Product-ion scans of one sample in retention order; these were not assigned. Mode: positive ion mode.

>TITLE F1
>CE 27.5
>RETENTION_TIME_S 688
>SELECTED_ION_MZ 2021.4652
146.9820; 43,
184.0740; 20,
603.5390; 20,
625.5192; 100,
626.5264; 30,
749.5126; 52,
750.5126; 15,
808.5875; 64,
809.5922; 33,
1106.4517; 12
END

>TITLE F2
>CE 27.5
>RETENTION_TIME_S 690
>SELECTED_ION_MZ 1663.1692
146.9821; 58,
603.5364; 19,
604.5403; 15,
625.5184; 100,
626.5255; 38,
749.5130; 53,
750.5137; 27,
808.5914; 57,
809.5857; 43,
1394.8751; 9
END

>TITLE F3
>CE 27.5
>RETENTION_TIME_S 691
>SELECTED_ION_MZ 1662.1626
146.9821; 43,
198.0886; 7,
603.5408; 19,
625.5182; 100,
749.5115; 56,
808.5818; 67,
809.5943; 8,
818.9169; 5,
837.5782; 6,
979.9508; 6
END

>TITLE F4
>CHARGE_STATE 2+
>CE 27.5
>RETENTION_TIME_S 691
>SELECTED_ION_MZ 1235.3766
603.5353; 19,
604.5338; 7,
625.5199; 96,
626.5225; 30,
749.5109; 80,
750.5211; 29,
808.5850; 100,
809.5889; 41,
1505.2604; 6,
2245.0598; 6
END

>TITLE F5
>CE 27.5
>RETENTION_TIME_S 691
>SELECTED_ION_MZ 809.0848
86.0966; 29,
91.9540; 7,
95.0860; 4,
146.9822; 100,
184.0739; 8,
603.5383; 14,
625.5176; 41,
626.5257; 8,
749.5109; 8
END

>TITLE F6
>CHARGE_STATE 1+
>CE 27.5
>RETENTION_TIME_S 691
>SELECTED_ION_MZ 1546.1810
184.0739; 100,
808.5871; 4
END

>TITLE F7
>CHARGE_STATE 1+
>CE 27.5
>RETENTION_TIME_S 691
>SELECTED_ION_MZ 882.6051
91.9489; 100,
91.9552; 55,
133.8221; 33,
161.8101; 31,
194.8657; 29,
220.7735; 28,
271.1142; 29,
369.9000; 33,
568.0469; 31
END

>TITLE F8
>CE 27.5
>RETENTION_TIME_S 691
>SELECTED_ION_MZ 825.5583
86.0966; 8,
162.9561; 8,
184.0739; 100,
185.0775; 13
END

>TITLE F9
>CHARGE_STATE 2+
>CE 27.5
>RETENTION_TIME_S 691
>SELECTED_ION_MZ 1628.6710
503.4059; 17,
603.5388; 26,
604.5467; 17,
625.5204; 88,
626.5276; 22,
749.5112; 71,
807.7908; 17,
808.5835; 100,
809.5950; 35,
1236.9525; 17
END

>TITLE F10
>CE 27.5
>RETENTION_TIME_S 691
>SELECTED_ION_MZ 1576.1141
146.9824; 27,
184.0740; 100,
185.0777; 20,
186.0792; 10,
603.5376; 15,
625.5175; 43,
749.5157; 19,
808.5881; 18,
1190.8667; 7,
1435.0472; 7
END

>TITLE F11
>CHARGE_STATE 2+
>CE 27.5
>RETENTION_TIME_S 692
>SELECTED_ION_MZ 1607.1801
603.5410; 26,
625.5183; 100,
626.5237; 49,
649.5211; 23,
748.4985; 19,
749.5157; 73,
750.5168; 32,
808.5861; 82,
809.5959; 43,
1764.4883; 19
END

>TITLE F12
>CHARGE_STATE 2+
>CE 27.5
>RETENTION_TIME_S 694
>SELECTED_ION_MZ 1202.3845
603.5378; 17,
604.5413; 10,
625.5184; 100,
626.5227; 50,
627.5280; 6,
749.5123; 50,
750.5152; 41,
808.5858; 66,
809.5897; 55,
810.5934; 8
END

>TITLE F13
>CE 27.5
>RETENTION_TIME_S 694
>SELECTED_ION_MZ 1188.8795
86.0967; 34,
91.9535; 92,
146.9722; 22,
146.9817; 100,
374.2201; 20,
523.0421; 21,
573.5926; 19,
625.5156; 39,
626.5164; 27,
1063.9955; 20
END

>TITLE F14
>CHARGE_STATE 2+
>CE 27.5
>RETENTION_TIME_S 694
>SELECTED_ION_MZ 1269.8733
215.8749; 9,
239.2579; 11,
380.4298; 10,
568.6588; 13,
603.5396; 20,
625.5190; 77,
749.5161; 45,
750.5168; 27,
808.5882; 100,
809.5909; 37
END

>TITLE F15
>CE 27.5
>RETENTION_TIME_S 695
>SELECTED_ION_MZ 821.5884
74.9173; 4,
86.0967; 12,
91.9523; 17,
137.1345; 4,
146.9826; 16,
184.0740; 100,
185.0777; 14,
343.7496; 5,
638.5192; 8
END

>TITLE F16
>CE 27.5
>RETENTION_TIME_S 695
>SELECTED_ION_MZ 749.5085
146.9822; 5,
184.0741; 100,
185.0777; 15
END

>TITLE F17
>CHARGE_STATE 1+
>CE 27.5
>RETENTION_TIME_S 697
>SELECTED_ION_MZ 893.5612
86.0966; 45,
91.9511; 45,
146.9823; 100,
161.0115; 10,
208.0359; 10,
603.5369; 22,
625.5207; 84,
710.5750; 33,
749.5100; 44,
808.5801; 38
END

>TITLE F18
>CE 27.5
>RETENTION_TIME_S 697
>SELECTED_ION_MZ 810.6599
86.0967; 4,
184.0741; 100
END

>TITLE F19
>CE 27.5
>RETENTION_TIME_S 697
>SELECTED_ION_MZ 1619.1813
146.9824; 100,
604.5392; 17,
625.5208; 77,
626.5244; 55,
649.5205; 49,
650.5240; 46,
749.5131; 39,
750.5163; 35,
808.5805; 28,
809.5929; 24
END

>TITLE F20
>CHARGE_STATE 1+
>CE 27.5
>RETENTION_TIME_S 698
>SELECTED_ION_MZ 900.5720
86.0967; 34,
91.9492; 29,
146.9823; 41,
237.0361; 9,
649.5195; 100,
773.5076; 25,
810.1388; 10,
810.5878; 11,
832.5828; 20
END

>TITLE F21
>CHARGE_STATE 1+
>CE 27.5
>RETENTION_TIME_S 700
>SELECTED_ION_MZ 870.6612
86.0966; 10,
91.9524; 8,
146.9830; 7,
184.0740; 100,
687.5334; 8
END

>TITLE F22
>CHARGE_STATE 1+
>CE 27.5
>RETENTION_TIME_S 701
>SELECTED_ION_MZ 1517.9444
115.6832; 8,
147.3309; 7,
184.0739; 100,
186.0761; 7,
199.4576; 7,
204.0870; 21,
316.9409; 7,
409.1000; 8,
535.2581; 8,
1098.7974; 9
END

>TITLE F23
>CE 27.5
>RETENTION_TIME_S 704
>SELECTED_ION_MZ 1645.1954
146.9822; 76,
184.0739; 29,
625.5150; 48,
626.5219; 19,
651.5332; 32,
675.5342; 100,
676.5366; 48,
749.5152; 29,
799.5297; 24,
858.6016; 24
END

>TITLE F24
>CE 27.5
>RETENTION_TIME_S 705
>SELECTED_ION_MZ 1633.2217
146.9823; 19,
184.0740; 100,
185.0766; 4,
198.0895; 5,
613.5201; 5,
651.5380; 9,
675.5352; 14,
676.5424; 7,
799.5302; 5,
834.5974; 5
END

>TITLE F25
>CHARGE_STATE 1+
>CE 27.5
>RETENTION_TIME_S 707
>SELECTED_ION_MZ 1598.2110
184.0740; 100,
185.0778; 6
END

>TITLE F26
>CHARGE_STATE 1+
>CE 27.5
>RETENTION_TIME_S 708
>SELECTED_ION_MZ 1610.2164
146.9823; 7,
184.0740; 100,
651.5349; 12
END

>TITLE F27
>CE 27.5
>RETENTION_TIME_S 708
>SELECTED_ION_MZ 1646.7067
146.9823; 42,
184.0740; 29,
198.0895; 7,
491.2556; 5,
629.5526; 21,
651.5347; 100,
652.5385; 13,
675.5349; 5,
775.5274; 43,
834.6011; 37
END

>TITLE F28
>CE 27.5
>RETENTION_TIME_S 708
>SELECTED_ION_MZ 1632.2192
146.9823; 20,
184.0740; 100,
613.5229; 9,
651.5349; 14,
675.5323; 24,
737.5141; 7,
775.5297; 7,
799.5331; 8,
834.6033; 5,
858.5943; 5
END

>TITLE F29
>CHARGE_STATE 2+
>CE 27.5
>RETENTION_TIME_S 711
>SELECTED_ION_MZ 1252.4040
629.5549; 19,
651.5351; 100,
652.5394; 24,
675.5361; 74,
676.5393; 21,
775.5286; 58,
799.5321; 33,
834.6015; 56,
835.6001; 20,
858.6019; 27
END

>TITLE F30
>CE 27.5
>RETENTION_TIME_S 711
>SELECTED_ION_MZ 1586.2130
184.0740; 100
END

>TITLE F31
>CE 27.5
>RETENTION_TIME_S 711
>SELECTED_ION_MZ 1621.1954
146.9824; 100,
184.0740; 70,
625.5202; 55,
626.5222; 36,
651.5361; 88,
652.5400; 48,
775.5267; 36,
776.5327; 27,
808.5859; 31,
834.5986; 40
END

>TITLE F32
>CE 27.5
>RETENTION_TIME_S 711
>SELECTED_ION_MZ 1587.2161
184.0739; 100,
185.0768; 6
END

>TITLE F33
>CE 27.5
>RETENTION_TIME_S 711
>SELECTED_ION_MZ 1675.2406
146.9823; 13,
184.0740; 100,
185.0768; 8,
198.0892; 4,
651.5378; 7,
652.5416; 5,
675.5358; 5
END

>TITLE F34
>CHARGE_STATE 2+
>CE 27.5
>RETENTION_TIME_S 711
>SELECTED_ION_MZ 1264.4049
629.5515; 10,
651.5355; 45,
675.5342; 100,
676.5388; 36,
775.5262; 27,
799.5268; 52,
800.5339; 16,
834.6036; 29,
858.6031; 31,
859.6057; 14
END

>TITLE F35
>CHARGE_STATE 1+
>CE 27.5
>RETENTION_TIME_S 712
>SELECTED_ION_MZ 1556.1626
184.0740; 100
END

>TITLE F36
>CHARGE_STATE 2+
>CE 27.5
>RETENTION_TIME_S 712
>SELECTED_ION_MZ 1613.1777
651.5416; 100,
652.5419; 56,
675.5399; 38,
775.5236; 49,
776.5367; 48,
834.6058; 74,
835.6130; 69,
836.6227; 84,
837.6268; 90,
1293.4541; 32
END

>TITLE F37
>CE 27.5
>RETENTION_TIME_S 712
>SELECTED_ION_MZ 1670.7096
146.9823; 48,
629.5510; 15,
651.5341; 71,
653.5507; 14,
675.5342; 100,
676.5388; 14,
775.5273; 30,
799.5270; 36,
834.6021; 23,
858.6019; 23
END

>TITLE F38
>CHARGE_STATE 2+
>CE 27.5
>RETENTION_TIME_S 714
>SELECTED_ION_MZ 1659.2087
651.5353; 100,
652.5377; 38,
675.5352; 67,
676.5375; 31,
775.5262; 73,
776.5340; 21,
799.5303; 33,
834.5977; 69,
835.6041; 46,
858.5962; 36
END

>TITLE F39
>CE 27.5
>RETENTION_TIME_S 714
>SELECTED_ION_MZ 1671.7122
146.9823; 77,
184.0739; 33,
651.5351; 92,
652.5374; 58,
675.5339; 100,
676.5391; 85,
775.5250; 27,
776.5312; 29,
799.5265; 36,
800.5302; 32
END

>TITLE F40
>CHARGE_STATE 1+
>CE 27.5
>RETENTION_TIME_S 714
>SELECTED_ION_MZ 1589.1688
184.0739; 100,
185.0771; 5
END

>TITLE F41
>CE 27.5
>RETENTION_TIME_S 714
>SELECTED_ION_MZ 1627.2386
146.9822; 7,
184.0739; 100,
185.0774; 16,
651.5335; 8
END

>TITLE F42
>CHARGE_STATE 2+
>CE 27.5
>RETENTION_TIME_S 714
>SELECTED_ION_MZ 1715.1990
629.5551; 12,
651.5348; 84,
652.5345; 38,
676.5319; 13,
775.5289; 92,
776.5302; 26,
834.6027; 100,
835.6025; 68,
858.6002; 16,
1783.4955; 11
END

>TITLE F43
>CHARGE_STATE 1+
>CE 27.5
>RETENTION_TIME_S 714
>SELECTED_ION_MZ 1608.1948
146.9823; 26,
184.0740; 100,
591.5376; 10,
613.5209; 21,
651.5360; 29,
737.5164; 15,
775.5335; 17,
796.5874; 13,
834.6005; 18,
1005.4000; 8
END

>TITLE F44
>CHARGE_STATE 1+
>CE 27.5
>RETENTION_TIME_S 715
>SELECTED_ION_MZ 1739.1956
146.9822; 57,
629.5555; 27,
651.5424; 52,
652.5401; 46,
675.5350; 100,
676.5381; 43,
775.5352; 62,
799.5339; 34,
800.5392; 28,
834.6030; 50
END

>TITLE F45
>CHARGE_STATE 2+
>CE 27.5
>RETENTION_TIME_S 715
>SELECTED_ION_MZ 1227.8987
625.5199; 57,
651.5323; 100,
652.5423; 30,
749.5069; 27,
775.5217; 73,
776.5356; 25,
808.5891; 34,
809.5853; 15,
834.6026; 74,
835.5999; 25
END

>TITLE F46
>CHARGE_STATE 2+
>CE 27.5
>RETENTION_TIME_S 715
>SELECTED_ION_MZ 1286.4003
651.5362; 100,
652.5370; 19,
675.5355; 68,
676.5453; 18,
775.5278; 69,
776.5327; 32,
799.5355; 27,
834.6030; 79,
835.6100; 17,
858.6010; 46
END

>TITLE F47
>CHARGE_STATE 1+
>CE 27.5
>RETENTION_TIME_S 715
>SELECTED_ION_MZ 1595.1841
146.9819; 55,
169.7188; 19,
184.0745; 100,
252.5563; 17,
349.3752; 23,
362.4128; 24,
462.7816; 18,
650.6943; 21,
651.5367; 28,
915.3763; 23
END

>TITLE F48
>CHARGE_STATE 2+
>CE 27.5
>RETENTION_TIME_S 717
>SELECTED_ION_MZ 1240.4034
629.5558; 17,
651.5347; 100,
652.5344; 29,
675.5361; 8,
775.5255; 52,
776.5348; 15,
834.6033; 60,
835.6024; 21,
1704.1987; 7,
2338.9417; 8
END

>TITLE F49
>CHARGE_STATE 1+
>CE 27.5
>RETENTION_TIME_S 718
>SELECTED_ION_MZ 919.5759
86.0966; 42,
91.9482; 26,
91.9546; 40,
146.9820; 78,
278.2583; 15,
294.2919; 15,
629.5529; 17,
651.5366; 100,
775.5225; 44,
834.6004; 37
END

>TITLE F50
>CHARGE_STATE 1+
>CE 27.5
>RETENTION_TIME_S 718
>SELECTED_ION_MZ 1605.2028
146.9818; 60,
184.0732; 100,
563.2328; 32,
675.5397; 71,
709.5150; 45,
842.5684; 34,
859.9947; 32,
962.5767; 30,
1122.2032; 33,
1285.9170; 33
END

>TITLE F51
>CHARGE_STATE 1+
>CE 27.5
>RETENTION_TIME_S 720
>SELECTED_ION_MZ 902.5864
86.0967; 34,
146.9822; 80,
629.5527; 17,
651.5347; 100,
775.5270; 38,
834.6016; 22
END

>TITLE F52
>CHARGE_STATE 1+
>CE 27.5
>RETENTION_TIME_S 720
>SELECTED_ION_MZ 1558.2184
184.0739; 100,
185.0774; 4
END

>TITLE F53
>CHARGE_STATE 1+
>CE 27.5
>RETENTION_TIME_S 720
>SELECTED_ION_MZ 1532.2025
184.0739; 100
END

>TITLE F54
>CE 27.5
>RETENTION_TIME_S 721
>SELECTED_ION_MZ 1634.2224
146.9821; 100,
184.0739; 70,
635.6443; 24,
651.5380; 85,
652.5402; 26,
658.2407; 22,
675.5357; 45,
775.5320; 48,
820.5161; 23,
834.6170; 31
END

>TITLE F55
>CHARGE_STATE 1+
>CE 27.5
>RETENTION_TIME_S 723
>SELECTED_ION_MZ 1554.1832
146.9817; 100,
625.5311; 38,
651.5350; 97,
683.4978; 62,
709.2521; 40,
709.5245; 48,
742.5796; 51,
775.5242; 55,
1156.8690; 39,
1365.0292; 43
END

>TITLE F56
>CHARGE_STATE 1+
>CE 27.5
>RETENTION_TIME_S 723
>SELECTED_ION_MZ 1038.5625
86.0967; 26,
91.9515; 51,
146.9822; 35,
183.9660; 11,
311.2516; 12,
651.5339; 100,
775.5256; 37,
834.5949; 37
END

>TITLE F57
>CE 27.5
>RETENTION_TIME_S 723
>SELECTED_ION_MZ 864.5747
86.0966; 6,
91.9518; 5,
146.9819; 4,
184.0740; 100
END

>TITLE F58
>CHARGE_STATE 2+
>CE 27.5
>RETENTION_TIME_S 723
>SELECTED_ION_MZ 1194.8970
197.4344; 16,
286.2162; 21,
349.1089; 22,
363.5885; 23,
651.5359; 100,
709.5137; 42,
768.6052; 32,
775.5303; 68,
834.5995; 51
END

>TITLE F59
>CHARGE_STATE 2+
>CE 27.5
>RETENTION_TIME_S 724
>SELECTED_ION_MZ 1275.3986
236.6874; 26,
274.4317; 25,
342.6538; 24,
390.7875; 28,
651.5328; 100,
652.5379; 42,
775.5336; 66,
776.5306; 31,
834.6087; 90,
835.5965; 42
END

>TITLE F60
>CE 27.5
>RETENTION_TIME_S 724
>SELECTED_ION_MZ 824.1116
86.0966; 4,
184.0740; 100
END

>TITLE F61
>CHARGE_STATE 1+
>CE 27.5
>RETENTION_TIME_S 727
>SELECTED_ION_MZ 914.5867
86.0966; 35,
91.9507; 35,
146.9822; 45,
184.0742; 15,
510.3127; 4,
641.5510; 8,
663.5336; 100,
698.6463; 4,
787.5276; 28,
846.5958; 14
END

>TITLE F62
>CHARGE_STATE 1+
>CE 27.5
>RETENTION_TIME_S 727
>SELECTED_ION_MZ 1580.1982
146.9818; 53,
184.0736; 34,
563.5451; 37,
585.5267; 25,
651.5308; 100,
709.5165; 87,
768.5977; 35,
775.5241; 37,
834.6070; 61,
1193.9979; 26
END

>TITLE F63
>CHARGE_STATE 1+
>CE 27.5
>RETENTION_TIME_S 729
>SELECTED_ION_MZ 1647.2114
146.9814; 48,
184.0731; 22,
651.5317; 100,
652.5396; 64,
775.5303; 36,
776.5342; 44,
834.6057; 33,
835.5982; 33,
1172.5941; 21,
1304.7748; 21
END

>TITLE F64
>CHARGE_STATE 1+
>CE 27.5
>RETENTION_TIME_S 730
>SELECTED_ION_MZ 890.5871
86.0968; 36,
91.9489; 100,
91.9551; 37,
146.9816; 89,
476.9242; 18,
639.5323; 63,
722.4420; 18,
756.4815; 19,
763.5233; 27,
831.0323; 18
END

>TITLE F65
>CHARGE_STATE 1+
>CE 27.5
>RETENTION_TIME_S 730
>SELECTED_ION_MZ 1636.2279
112.7609; 8,
123.0042; 7,
150.6779; 9,
184.0738; 100,
205.8641; 11,
320.3801; 12,
347.5815; 13,
396.3474; 14,
448.3049; 12,
651.5424; 24
END

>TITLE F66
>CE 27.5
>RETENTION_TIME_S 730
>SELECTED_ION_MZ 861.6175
86.0966; 17,
91.9491; 13,
146.9822; 18,
155.9913; 4,
184.0740; 100,
412.0925; 4,
564.8748; 4,
678.5500; 17,
802.5255; 5
END

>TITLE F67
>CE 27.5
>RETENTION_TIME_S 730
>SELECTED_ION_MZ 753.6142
86.0967; 4,
91.9525; 15,
184.0740; 100,
523.7190; 4
END

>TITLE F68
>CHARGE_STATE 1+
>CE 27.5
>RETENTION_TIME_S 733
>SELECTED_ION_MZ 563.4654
91.9485; 11,
91.9544; 9,
148.9211; 4,
241.0690; 5,
265.2748; 5,
530.4525; 5,
563.4668; 100
END

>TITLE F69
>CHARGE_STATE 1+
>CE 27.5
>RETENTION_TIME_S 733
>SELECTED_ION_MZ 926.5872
83.0536; 10,
86.0969; 24,
91.9535; 52,
146.9823; 38,
457.6771; 9,
590.0778; 10,
653.5577; 12,
675.5367; 100,
799.5231; 31,
858.5884; 16
END

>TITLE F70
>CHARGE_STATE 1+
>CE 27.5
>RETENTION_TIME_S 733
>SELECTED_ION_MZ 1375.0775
146.9823; 100,
218.8945; 42,
651.5319; 62,
873.6236; 46
END

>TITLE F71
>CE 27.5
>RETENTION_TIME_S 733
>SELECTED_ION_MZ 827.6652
86.0971; 5,
91.9519; 5,
184.0740; 100,
185.0775; 17,
186.0785; 9
END

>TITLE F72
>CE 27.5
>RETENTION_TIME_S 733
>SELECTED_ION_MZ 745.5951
91.9518; 17,
97.1171; 6,
184.0739; 100,
185.0788; 13,
379.6627; 4,
604.5419; 6
END

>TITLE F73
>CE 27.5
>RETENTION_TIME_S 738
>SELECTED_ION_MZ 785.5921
86.0968; 5,
91.9524; 9,
146.9823; 4,
184.0739; 100,
185.0775; 12
END

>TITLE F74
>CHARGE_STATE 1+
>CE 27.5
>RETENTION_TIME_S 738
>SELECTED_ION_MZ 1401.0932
146.9829; 63,
166.9840; 36,
360.7643; 38,
607.1317; 37,
651.5330; 100,
656.4099; 44,
775.5248; 60
END

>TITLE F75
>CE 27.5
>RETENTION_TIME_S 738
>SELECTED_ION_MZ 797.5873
86.0966; 4,
184.0740; 100,
185.0775; 12
END

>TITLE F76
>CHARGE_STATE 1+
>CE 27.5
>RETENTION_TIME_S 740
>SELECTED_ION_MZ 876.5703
86.0968; 37,
91.9506; 32,
146.9823; 100,
162.9575; 11,
184.0747; 21,
428.9782; 11,
603.5353; 22,
625.5200; 97,
749.5106; 31,
808.5842; 26
END

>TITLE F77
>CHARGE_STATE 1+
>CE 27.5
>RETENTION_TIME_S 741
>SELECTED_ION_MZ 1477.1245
146.9827; 100,
301.9966; 34,
627.3198; 35,
629.5569; 41,
651.5322; 90,
652.5338; 75,
834.5977; 59,
842.9952; 36,
1084.9274; 45
END

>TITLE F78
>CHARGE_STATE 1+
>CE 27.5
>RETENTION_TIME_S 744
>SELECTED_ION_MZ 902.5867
86.0966; 34,
91.9480; 8,
91.9536; 12,
146.9822; 65,
254.1228; 4,
491.2524; 6,
629.5482; 15,
651.5347; 100,
775.5247; 31,
834.5977; 20
END

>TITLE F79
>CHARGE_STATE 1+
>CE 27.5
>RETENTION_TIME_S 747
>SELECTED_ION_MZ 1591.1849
124.9999; 6,
184.0740; 100,
345.5213; 5,
511.2112; 6,
847.1438; 7,
904.2293; 7,
1162.4119; 8,
1405.2750; 6,
1517.0265; 6,
1582.1855; 8
END

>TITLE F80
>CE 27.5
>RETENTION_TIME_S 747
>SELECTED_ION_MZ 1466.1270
126.0555; 26,
144.0657; 19,
146.9822; 68,
186.0771; 38,
204.0876; 25,
264.2697; 100,
265.2725; 23,
290.0871; 17,
597.6456; 16,
639.5344; 38
END

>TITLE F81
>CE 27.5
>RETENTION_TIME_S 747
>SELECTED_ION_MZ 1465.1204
144.0655; 12,
146.9824; 25,
186.0768; 31,
204.0878; 50,
264.2697; 100,
612.6072; 13,
617.5515; 12,
639.5416; 41,
763.5247; 18,
822.6005; 15
END

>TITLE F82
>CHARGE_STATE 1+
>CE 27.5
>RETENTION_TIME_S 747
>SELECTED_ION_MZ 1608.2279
146.9818; 14,
184.0739; 100,
185.0763; 6,
351.0483; 5,
386.4135; 6,
651.5294; 26,
652.5389; 12,
775.5256; 11,
878.8562; 6
END

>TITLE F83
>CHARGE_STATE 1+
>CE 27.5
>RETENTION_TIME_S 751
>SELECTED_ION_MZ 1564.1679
184.0740; 100,
812.6257; 5,
1197.8091; 5
END

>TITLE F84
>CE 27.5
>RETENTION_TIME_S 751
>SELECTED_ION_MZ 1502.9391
126.0555; 19,
138.0555; 16,
144.0661; 21,
186.0766; 47,
187.0804; 14,
204.0873; 100,
205.0907; 32,
264.2699; 48,
265.2740; 26,
290.0871; 15
END

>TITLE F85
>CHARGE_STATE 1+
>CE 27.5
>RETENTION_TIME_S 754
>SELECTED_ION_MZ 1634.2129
146.9821; 64,
184.0732; 41,
629.5535; 24,
639.5380; 48,
651.5356; 100,
652.5341; 59,
763.5168; 23,
775.5291; 35,
776.5278; 22,
822.6000; 30
END

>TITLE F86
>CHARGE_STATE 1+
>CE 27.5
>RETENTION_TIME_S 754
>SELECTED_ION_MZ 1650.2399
146.9819; 9,
184.0739; 100,
198.0890; 6,
476.7127; 5,
651.5406; 8,
652.5333; 6
END

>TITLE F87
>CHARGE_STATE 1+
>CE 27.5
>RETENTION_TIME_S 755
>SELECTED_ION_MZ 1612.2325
184.0739; 100,
185.0768; 7,
651.5328; 8,
1083.8539; 4,
1398.2169; 5
END

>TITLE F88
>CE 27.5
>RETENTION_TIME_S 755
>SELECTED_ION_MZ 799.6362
86.0966; 5,
184.0739; 100,
185.0775; 18,
186.0784; 10
END

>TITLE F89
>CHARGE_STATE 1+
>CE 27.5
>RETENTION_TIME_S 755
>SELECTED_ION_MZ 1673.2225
146.9822; 53,
651.5406; 100,
652.5397; 65,
677.5541; 76,
678.5569; 61,
775.5298; 43,
776.5240; 30,
801.5465; 29,
834.5953; 31,
835.6108; 28
END

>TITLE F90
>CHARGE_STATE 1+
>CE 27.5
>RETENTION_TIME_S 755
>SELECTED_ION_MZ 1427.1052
146.9823; 31,
260.9311; 7,
274.3082; 9,
365.3319; 7,
651.5349; 100,
775.5240; 34,
803.8973; 8,
834.5978; 28,
960.5395; 8
END

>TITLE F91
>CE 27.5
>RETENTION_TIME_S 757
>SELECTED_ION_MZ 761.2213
91.0577; 24,
167.0560; 25,
184.0740; 100,
239.0953; 13,
299.0626; 34,
300.0628; 27,
301.0602; 24,
359.0290; 14,
360.0300; 17,
361.0272; 16
END

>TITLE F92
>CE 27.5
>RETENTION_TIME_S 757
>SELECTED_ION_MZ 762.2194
91.0576; 5,
167.0558; 5,
184.0741; 100,
299.0630; 6,
300.0631; 4,
301.0603; 9,
361.0278; 6
END

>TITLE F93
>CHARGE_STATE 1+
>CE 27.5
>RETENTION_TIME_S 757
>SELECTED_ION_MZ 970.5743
86.0967; 28,
91.9487; 19,
91.9548; 14,
146.9823; 43,
341.3060; 13,
384.2408; 8,
629.5415; 10,
651.5371; 100,
775.5203; 29,
834.5887; 23
END

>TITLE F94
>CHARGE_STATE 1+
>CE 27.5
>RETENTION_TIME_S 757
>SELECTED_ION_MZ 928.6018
86.0971; 34,
91.9511; 77,
146.9822; 70,
164.9129; 9,
259.8209; 8,
352.1019; 9,
655.5652; 14,
677.5491; 100,
801.5417; 45,
860.6099; 16
END

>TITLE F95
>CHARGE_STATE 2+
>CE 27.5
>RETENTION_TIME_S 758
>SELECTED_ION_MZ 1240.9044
542.5856; 8,
629.5591; 8,
651.5351; 100,
652.5353; 32,
703.8197; 8,
771.8560; 7,
775.5266; 58,
776.5298; 12,
834.6036; 49,
835.6067; 10
END

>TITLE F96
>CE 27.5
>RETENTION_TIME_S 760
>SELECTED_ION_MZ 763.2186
184.0741; 100,
185.0774; 6
END

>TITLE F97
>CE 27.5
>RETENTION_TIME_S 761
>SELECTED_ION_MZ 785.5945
86.0967; 4,
184.0741; 100
END

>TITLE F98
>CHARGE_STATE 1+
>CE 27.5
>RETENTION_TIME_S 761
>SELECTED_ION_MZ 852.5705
86.0968; 37,
91.9515; 26,
109.9705; 6,
146.9822; 100,
184.0741; 48,
579.5339; 28,
601.5186; 57,
662.0510; 7,
725.5146; 32,
784.5878; 25
END

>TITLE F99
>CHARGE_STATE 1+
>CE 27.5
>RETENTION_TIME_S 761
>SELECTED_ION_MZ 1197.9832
91.9535; 54,
120.1562; 17,
522.4573; 19,
605.4774; 100,
615.5014; 92,
639.0976; 21,
778.4219; 22,
1125.7831; 20
END

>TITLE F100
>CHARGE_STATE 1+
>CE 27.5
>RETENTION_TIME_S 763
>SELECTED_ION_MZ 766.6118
184.0740; 100
END

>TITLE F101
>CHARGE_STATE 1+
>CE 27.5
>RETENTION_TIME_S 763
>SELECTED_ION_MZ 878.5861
86.0967; 31,
91.9528; 13,
146.9822; 100,
605.5539; 27,
627.5348; 69,
702.8882; 4,
751.5269; 34,
810.6050; 23
END

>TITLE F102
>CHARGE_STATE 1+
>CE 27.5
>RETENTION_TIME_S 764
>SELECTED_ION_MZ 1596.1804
146.9817; 73,
184.0735; 23,
231.1337; 22,
270.1508; 19,
601.5170; 56,
624.5659; 31,
651.5376; 100,
775.5253; 30,
780.3612; 26,
784.5782; 31
END

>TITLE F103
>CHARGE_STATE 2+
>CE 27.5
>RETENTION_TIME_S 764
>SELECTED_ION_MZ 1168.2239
378.9857; 34,
579.8492; 31,
651.5369; 47,
652.5334; 40,
659.0018; 33,
1171.7861; 40,
1172.7928; 100,
1599.4937; 37,
1761.9229; 40,
1782.7540; 45
END

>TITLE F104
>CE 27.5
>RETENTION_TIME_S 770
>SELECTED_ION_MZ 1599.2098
146.9822; 99,
184.0739; 18,
605.5526; 37,
606.5555; 22,
627.5340; 100,
628.5376; 56,
751.5270; 66,
752.5311; 38,
810.6001; 61,
811.6040; 42
END

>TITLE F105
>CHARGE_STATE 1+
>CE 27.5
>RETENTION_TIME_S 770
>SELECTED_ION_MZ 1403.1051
146.9822; 100,
579.5368; 5,
601.5164; 8,
605.5511; 33,
627.5346; 82,
751.5266; 44,
810.5993; 38
END

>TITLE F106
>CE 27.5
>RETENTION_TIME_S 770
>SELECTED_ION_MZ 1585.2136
146.9821; 76,
184.0737; 100,
601.5209; 17,
605.5566; 16,
627.5342; 72,
628.5403; 21,
751.5291; 35,
752.5369; 11,
810.5993; 49,
811.6096; 14
END

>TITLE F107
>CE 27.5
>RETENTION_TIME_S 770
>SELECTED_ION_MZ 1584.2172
146.9819; 29,
184.0739; 100,
598.5569; 11,
605.5587; 16,
627.5383; 19,
628.5375; 8,
722.5530; 7,
751.5300; 16,
810.6011; 9,
1396.7762; 8
END

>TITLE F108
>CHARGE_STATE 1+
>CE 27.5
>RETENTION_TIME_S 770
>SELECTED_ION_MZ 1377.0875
146.9822; 100,
462.0431; 19,
560.3142; 20,
579.5360; 28,
601.5178; 38,
725.5083; 44,
923.4948; 25,
1007.4212; 23,
1010.8254; 20,
1113.0692; 21
END

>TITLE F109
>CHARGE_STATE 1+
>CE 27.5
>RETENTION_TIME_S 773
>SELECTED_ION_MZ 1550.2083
184.0739; 100
END

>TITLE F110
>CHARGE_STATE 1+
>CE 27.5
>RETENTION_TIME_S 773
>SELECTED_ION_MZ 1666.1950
146.9822; 74,
198.0890; 10,
605.5543; 35,
606.5596; 14,
627.5353; 100,
628.5376; 45,
751.5275; 67,
752.5309; 33,
810.6016; 89,
811.6023; 48
END

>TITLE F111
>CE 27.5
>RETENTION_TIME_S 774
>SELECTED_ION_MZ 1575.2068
146.9825; 4,
184.0739; 100
END

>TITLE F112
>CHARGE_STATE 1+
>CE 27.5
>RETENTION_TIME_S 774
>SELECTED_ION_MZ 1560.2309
184.0739; 100
END

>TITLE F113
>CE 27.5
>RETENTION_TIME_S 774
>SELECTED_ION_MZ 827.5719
86.0966; 9,
162.9562; 13,
184.0739; 100,
185.0772; 9
END

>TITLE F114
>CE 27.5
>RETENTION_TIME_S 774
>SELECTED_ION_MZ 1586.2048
146.9823; 71,
184.0739; 100,
601.5183; 11,
605.5521; 25,
627.5352; 70,
628.5380; 14,
751.5183; 27,
752.5321; 13,
810.6000; 32,
811.6076; 15
END

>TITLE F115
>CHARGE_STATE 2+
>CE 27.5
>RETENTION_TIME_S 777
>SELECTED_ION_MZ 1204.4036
605.5520; 30,
606.5555; 9,
627.5344; 100,
628.5378; 30,
751.5274; 71,
752.5309; 22,
810.6006; 89,
811.6038; 33
END

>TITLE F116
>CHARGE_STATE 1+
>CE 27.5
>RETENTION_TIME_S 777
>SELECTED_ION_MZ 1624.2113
146.9823; 63,
184.0740; 100,
627.5323; 46,
650.5867; 25,
651.5921; 28,
652.5939; 21,
653.5469; 41,
751.5308; 24,
775.5823; 21,
810.5988; 22
END

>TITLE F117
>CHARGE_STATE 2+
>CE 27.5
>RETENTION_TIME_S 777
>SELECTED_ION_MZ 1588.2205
504.3471; 26,
605.5496; 27,
627.5342; 66,
628.5380; 31,
751.5276; 60,
752.5305; 25,
788.6186; 44,
789.6212; 20,
810.5994; 100,
811.6049; 52
END

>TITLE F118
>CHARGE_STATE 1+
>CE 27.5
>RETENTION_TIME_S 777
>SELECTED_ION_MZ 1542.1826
184.0739; 100
END

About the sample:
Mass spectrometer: Thermo Q Exactive Orbitrap
Run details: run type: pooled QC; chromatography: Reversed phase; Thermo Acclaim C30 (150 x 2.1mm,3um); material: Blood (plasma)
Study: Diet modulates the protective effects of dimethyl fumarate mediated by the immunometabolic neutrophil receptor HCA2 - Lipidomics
